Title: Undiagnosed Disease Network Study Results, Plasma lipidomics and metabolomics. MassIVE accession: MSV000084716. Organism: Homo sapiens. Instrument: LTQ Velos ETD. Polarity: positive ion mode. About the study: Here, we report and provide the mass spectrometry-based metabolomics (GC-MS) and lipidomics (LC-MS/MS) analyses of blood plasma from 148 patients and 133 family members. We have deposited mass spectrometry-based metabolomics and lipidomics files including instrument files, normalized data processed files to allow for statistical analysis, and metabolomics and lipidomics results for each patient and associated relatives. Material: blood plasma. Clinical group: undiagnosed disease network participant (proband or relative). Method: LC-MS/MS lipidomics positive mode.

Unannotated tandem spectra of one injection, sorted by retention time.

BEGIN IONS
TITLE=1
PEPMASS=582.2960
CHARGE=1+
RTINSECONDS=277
181.026 2
195.042 23
313.120 5
369.183 19
439.129 63
495.191 100
END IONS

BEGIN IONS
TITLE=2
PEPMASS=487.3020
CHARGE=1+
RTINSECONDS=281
277.114 18
283.073 25
301.280 12
351.704 13
369.218 13
387.141 16
400.086 31
415.717 39
423.428 11
428.699 51
429.319 32
442.201 23
445.406 23
451.099 11
455.324 18
456.094 10
469.276 100
470.438 69
END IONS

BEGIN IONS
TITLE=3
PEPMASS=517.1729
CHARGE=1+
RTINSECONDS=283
359.154 17
389.380 12
423.157 14
429.369 55
430.237 71
431.151 28
445.028 22
453.189 13
456.972 40
457.915 34
459.235 30
472.933 13
481.235 31
485.299 12
487.147 25
498.422 19
499.382 100
500.358 20
END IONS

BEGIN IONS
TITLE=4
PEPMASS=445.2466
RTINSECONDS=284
333.039 8
341.117 8
343.086 7
347.000 9
357.197 7
362.911 7
368.926 10
382.176 11
385.154 14
386.068 16
389.185 7
399.323 15
401.191 11
409.221 31
427.234 100
428.243 11
429.032 66
436.818 37
END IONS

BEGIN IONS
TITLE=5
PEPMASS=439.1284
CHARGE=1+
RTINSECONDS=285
164.965 4
194.942 100
259.128 3
283.177 3
313.038 26
336.995 2
357.034 3
379.178 4
381.062 2
383.060 34
394.878 2
403.344 2
411.289 2
420.115 2
421.240 16
422.251 2
END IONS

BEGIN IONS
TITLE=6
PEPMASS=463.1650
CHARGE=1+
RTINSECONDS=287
189.033 4
245.037 4
253.183 4
274.996 27
351.011 17
407.073 100
445.226 6
454.763 3
END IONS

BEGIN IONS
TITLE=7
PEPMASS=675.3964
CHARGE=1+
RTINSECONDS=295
291.185 16
371.342 11
449.157 12
463.444 13
507.347 9
590.223 31
609.633 9
612.481 17
615.352 99
616.328 100
617.336 31
619.253 31
630.025 11
631.190 14
632.953 19
639.177 9
656.691 15
657.473 20
END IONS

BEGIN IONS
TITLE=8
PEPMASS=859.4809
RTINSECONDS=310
270.909 25
365.021 23
537.392 26
647.934 25
761.304 94
771.355 64
774.203 43
775.084 85
777.233 38
795.937 66
796.871 36
799.224 82
800.207 28
801.451 100
806.815 53
823.244 41
841.853 82
842.548 31
END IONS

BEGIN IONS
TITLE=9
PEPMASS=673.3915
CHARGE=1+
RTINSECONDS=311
285.082 14
319.309 13
323.227 16
351.194 23
442.022 16
459.333 15
478.296 15
557.889 15
575.190 77
585.043 16
588.270 33
613.295 39
615.329 100
629.327 17
641.469 17
652.402 18
655.094 80
656.151 40
END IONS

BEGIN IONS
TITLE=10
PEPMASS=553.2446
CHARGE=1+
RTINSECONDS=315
273.171 2
426.901 3
433.202 2
492.976 12
495.135 100
508.684 3
517.349 6
535.173 24
544.706 3
END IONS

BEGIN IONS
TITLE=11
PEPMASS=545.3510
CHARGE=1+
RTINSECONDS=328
239.284 8
325.105 14
355.176 12
401.100 8
447.218 10
455.429 10
460.058 16
461.089 11
485.084 76
486.127 17
487.142 30
501.437 9
509.247 10
513.472 16
525.720 10
527.326 100
528.363 22
536.331 10
END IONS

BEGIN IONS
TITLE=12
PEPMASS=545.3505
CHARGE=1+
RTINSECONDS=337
184.075 14
283.117 22
341.190 12
389.065 25
415.308 11
457.236 15
469.405 14
471.322 11
482.009 17
485.034 100
486.198 12
487.339 26
509.135 17
513.276 17
515.313 12
526.413 40
527.344 93
528.271 28
END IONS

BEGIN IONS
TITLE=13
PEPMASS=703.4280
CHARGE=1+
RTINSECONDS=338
227.195 9
383.465 10
405.957 7
605.361 16
618.156 12
619.130 7
636.337 6
643.308 100
644.341 60
645.246 17
650.203 7
663.089 13
667.061 11
671.439 10
677.997 10
684.873 29
685.527 44
686.413 24
END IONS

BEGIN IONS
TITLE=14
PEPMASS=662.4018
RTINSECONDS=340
215.128 16
216.131 10
217.133 5
429.249 4
430.252 8
431.254 11
559.303 5
644.373 2
645.375 100
END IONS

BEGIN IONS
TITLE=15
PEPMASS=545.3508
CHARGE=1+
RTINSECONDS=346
118.921 9
150.840 12
184.100 27
304.893 11
385.283 9
425.309 10
442.037 10
443.427 16
469.244 13
485.017 48
486.103 23
487.283 28
503.216 14
509.349 14
526.360 20
527.378 100
528.407 17
536.394 10
END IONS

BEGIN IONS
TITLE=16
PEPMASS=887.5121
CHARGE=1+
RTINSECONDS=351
216.075 16
671.268 18
672.396 19
757.448 15
765.534 12
787.074 19
789.321 35
802.255 60
803.690 12
813.126 13
827.153 18
828.048 13
829.528 100
843.434 19
844.353 15
851.937 20
856.767 19
869.370 51
END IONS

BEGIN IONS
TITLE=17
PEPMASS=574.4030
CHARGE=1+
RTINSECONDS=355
91.963 4
116.132 4
168.090 4
171.903 3
181.803 4
206.769 5
229.173 4
238.191 4
273.977 4
341.665 5
375.172 100
405.224 4
431.235 74
487.294 22
END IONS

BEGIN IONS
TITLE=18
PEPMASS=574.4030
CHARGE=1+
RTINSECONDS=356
361.737 3
431.102 29
451.342 4
452.295 11
487.154 100
489.063 4
490.082 4
511.157 3
513.980 11
514.877 4
515.923 8
538.136 6
539.286 4
542.186 16
555.623 19
556.372 27
557.337 14
565.196 3
END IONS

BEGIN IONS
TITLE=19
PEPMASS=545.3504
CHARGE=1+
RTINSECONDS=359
184.135 15
185.135 22
187.148 10
400.358 6
439.496 5
451.408 5
460.156 7
469.212 5
472.694 7
485.095 31
486.376 14
487.319 20
509.484 5
515.203 15
524.321 6
525.352 5
526.347 100
527.277 61
END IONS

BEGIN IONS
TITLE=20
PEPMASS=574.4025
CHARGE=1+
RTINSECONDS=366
375.022 2
385.429 2
429.870 2
431.151 29
442.487 2
480.712 5
481.663 4
487.112 100
487.754 3
489.158 3
513.779 2
515.105 3
539.279 3
542.282 8
555.409 14
556.294 14
557.278 12
565.941 2
END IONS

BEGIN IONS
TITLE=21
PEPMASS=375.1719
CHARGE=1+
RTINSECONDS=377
263.047 45
319.110 100
375.173 62
END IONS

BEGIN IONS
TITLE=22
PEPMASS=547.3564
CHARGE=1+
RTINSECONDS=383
185.164 3
262.289 3
406.292 3
417.211 3
418.289 6
463.021 4
475.342 4
486.783 5
487.458 8
488.322 4
489.315 3
505.141 6
511.308 3
528.674 6
529.341 34
530.341 100
538.299 20
538.996 3
END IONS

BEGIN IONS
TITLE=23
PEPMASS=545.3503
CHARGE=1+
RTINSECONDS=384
183.994 100
184.971 17
485.123 3
526.257 34
527.245 70
END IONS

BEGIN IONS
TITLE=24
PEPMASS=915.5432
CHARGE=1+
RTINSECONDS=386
323.340 18
566.222 71
567.247 54
589.394 17
716.353 21
728.533 20
789.173 22
812.081 18
830.239 52
847.639 19
852.339 54
855.249 23
856.372 20
857.394 100
860.635 31
885.206 18
897.420 20
898.396 22
END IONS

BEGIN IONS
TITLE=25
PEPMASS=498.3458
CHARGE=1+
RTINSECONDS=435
183.965 100
184.961 43
185.983 24
439.160 3
478.270 4
479.262 53
480.242 95
END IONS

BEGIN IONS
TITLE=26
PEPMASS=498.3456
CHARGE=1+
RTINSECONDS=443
104.050 4
184.020 64
185.023 30
186.011 20
478.294 5
479.346 32
480.302 100
481.360 2
END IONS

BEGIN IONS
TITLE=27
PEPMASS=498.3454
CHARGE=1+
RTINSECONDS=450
104.046 7
105.046 2
184.017 26
184.998 10
479.266 100
480.250 25
END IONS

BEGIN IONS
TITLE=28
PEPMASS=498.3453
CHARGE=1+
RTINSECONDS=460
104.035 10
105.084 3
183.985 39
184.966 14
185.977 5
478.350 5
479.283 100
480.266 82
END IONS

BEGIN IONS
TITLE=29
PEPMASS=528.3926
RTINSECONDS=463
183.977 17
510.510 13
511.327 100
528.386 2
END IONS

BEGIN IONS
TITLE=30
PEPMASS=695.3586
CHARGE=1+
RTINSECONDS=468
225.075 28
244.172 27
245.157 36
451.232 25
522.526 35
544.479 67
551.169 41
555.798 35
558.647 46
562.288 26
565.041 25
567.398 68
601.261 26
637.491 100
660.481 28
677.453 31
678.425 69
686.537 83
END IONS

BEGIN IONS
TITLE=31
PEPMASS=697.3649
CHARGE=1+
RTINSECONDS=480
357.414 4
496.391 5
567.402 4
594.195 3
636.438 8
637.263 64
638.258 11
639.377 19
640.482 3
653.308 3
655.450 3
659.258 5
661.467 4
666.402 4
678.704 4
679.403 13
680.430 8
697.370 100
END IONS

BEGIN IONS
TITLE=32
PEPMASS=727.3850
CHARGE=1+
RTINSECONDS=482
99.091 2
127.157 2
166.902 2
192.946 2
299.126 3
306.943 2
313.121 4
347.764 2
369.183 34
557.206 18
565.411 2
613.270 74
614.270 5
620.136 2
658.285 2
669.332 100
670.340 7
727.382 5
END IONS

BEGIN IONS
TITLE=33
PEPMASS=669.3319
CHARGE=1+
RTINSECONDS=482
181.027 18
189.032 3
227.047 3
245.094 8
283.110 12
313.121 31
314.124 2
339.173 3
353.189 3
369.183 100
370.187 11
383.199 3
501.145 4
557.208 52
558.211 8
613.271 94
614.274 16
669.333 45
END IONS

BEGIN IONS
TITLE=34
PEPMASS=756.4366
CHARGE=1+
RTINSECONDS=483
181.026 4
245.094 3
283.110 4
313.120 10
339.173 2
369.183 52
370.187 7
557.207 28
558.209 5
613.270 98
614.273 22
669.332 100
670.337 27
END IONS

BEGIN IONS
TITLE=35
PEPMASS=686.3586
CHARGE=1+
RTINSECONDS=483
174.031 7
184.073 2
189.031 9
226.063 13
230.094 26
241.062 14
245.094 22
286.157 3
330.145 2
356.200 3
369.182 7
386.209 100
401.209 84
457.152 6
525.161 2
557.201 4
613.273 7
669.337 6
END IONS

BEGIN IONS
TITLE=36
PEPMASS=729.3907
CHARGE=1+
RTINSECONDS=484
100.948 6
179.848 6
239.077 7
321.138 8
369.184 13
370.186 21
403.769 6
411.835 7
513.319 9
525.155 10
558.200 13
559.213 12
613.265 9
614.272 61
615.273 51
668.357 6
670.337 55
671.338 100
END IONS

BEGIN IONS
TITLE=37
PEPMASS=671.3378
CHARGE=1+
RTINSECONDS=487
181.026 24
182.030 5
245.094 8
283.110 10
284.113 9
313.120 24
314.124 22
315.126 7
369.183 66
370.186 92
371.189 36
557.207 14
558.210 54
559.213 36
613.269 11
614.273 100
615.276 82
671.339 48
END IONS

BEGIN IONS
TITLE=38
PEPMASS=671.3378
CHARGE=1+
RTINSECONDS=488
369.165 5
370.154 6
557.170 2
558.155 7
613.640 27
614.295 100
615.120 25
END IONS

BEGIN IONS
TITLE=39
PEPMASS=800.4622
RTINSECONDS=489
385.823 9
487.355 13
488.304 11
519.135 11
649.959 9
669.202 67
670.393 100
671.429 60
700.248 10
701.362 11
702.206 11
715.424 20
724.566 11
740.689 23
742.368 23
756.033 12
782.656 25
791.033 38
END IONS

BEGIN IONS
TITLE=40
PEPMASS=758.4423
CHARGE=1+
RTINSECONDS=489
90.118 3
181.026 5
184.073 12
283.108 4
284.116 3
313.120 9
314.124 5
369.182 26
370.186 42
371.189 24
557.207 4
558.210 23
559.212 24
613.269 7
614.272 45
615.276 92
670.337 34
671.339 100
END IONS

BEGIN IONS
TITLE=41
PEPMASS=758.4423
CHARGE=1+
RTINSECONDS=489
669.245 11
670.255 78
671.251 100
END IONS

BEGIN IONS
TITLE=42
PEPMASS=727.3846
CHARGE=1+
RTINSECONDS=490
153.916 3
158.994 3
175.106 4
185.013 3
197.805 4
266.891 3
284.953 3
369.182 35
465.170 3
548.356 4
557.209 15
604.157 4
613.269 69
669.332 100
727.382 5
END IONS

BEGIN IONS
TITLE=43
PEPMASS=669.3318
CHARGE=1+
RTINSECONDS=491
181.026 16
189.031 3
227.047 3
245.094 8
283.110 11
313.120 29
339.172 4
353.188 3
369.183 100
383.198 3
501.144 3
557.207 53
613.270 99
669.332 48
END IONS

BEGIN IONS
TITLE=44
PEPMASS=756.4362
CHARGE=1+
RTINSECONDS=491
181.026 3
283.110 4
313.120 10
369.183 46
557.207 27
613.270 94
669.332 100
END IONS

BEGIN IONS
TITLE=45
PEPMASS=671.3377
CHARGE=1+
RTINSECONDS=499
181.026 33
182.030 9
245.094 8
246.097 6
283.110 12
284.113 11
313.120 24
314.124 25
315.126 12
369.183 59
370.186 88
371.189 52
557.206 10
558.210 44
559.212 53
613.271 6
614.273 62
615.276 100
END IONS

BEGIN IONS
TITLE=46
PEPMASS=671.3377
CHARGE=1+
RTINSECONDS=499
369.087 6
370.090 7
371.085 4
558.135 7
559.103 7
613.242 12
614.237 100
615.175 100
END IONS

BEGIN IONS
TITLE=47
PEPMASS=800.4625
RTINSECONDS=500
520.230 31
655.417 25
664.446 27
669.617 29
671.414 34
697.155 29
710.396 24
715.355 80
716.280 23
739.540 24
740.408 100
741.426 32
742.404 34
756.453 35
768.402 31
778.429 44
781.587 28
782.522 51
END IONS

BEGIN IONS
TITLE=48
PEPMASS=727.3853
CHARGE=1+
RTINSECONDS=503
142.981 6
283.881 6
313.119 11
323.167 5
338.372 6
356.256 6
369.182 30
557.207 11
613.269 74
669.331 100
END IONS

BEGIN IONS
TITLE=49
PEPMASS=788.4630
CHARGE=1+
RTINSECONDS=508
189.031 5
241.063 13
245.094 21
301.157 3
371.199 4
401.209 100
402.213 7
701.359 10
END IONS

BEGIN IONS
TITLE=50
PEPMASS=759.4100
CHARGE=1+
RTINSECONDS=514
189.031 3
241.063 11
245.094 16
301.158 3
371.196 4
401.209 100
701.359 14
END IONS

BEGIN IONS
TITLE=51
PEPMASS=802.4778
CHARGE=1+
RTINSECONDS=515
102.128 100
401.209 3
639.255 2
709.294 33
739.306 9
END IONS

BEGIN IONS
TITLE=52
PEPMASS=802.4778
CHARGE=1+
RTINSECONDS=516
283.268 5
401.223 3
519.276 3
701.337 100
709.244 34
710.343 14
717.313 2
739.253 81
740.248 26
741.539 5
742.337 11
743.369 7
767.532 2
783.697 3
784.813 6
785.621 4
END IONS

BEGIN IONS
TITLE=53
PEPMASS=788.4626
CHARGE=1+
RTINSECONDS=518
184.074 3
189.031 5
241.063 12
245.094 22
301.157 3
371.199 3
401.209 100
701.359 10
END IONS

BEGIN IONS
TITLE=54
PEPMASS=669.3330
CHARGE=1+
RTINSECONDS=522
181.027 22
189.032 4
227.048 4
245.095 9
283.111 13
313.121 33
314.125 5
339.173 3
353.189 3
369.184 100
370.187 17
383.199 4
501.146 4
557.209 50
558.211 12
613.271 84
614.274 24
669.334 39
END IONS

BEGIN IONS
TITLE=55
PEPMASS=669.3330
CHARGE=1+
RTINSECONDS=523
369.200 13
557.196 13
613.247 100
613.981 5
END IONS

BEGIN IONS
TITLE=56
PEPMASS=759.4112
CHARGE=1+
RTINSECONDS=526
127.018 2
184.074 23
189.031 5
227.068 10
241.063 11
245.094 17
301.152 3
315.138 2
371.197 5
401.209 100
575.350 8
701.359 18
END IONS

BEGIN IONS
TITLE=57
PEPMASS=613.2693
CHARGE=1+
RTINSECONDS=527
175.016 2
181.027 8
189.032 5
227.048 6
239.048 2
245.094 9
257.058 3
283.110 13
297.126 3
313.121 100
327.137 3
369.183 31
383.199 2
501.145 9
557.208 85
613.271 40
END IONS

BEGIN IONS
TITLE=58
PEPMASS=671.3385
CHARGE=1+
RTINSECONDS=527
181.026 24
182.030 5
245.094 8
283.110 11
284.113 9
313.120 25
314.124 22
315.126 7
369.183 64
370.187 89
371.189 32
557.208 14
558.210 54
559.213 34
613.268 12
614.273 100
615.276 74
671.338 44
END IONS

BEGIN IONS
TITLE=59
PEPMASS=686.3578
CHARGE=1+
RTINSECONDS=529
300.116 5
369.199 3
413.141 7
431.175 5
456.298 3
459.313 8
546.075 3
583.137 4
603.452 3
615.851 8
628.442 9
650.295 3
656.382 7
667.438 5
668.578 46
669.369 100
682.092 3
686.350 45
END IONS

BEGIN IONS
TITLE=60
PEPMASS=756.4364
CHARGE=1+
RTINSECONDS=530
181.026 5
245.094 2
283.109 7
313.120 17
353.188 3
369.183 53
383.199 2
501.144 2
557.207 43
613.270 100
669.332 69
END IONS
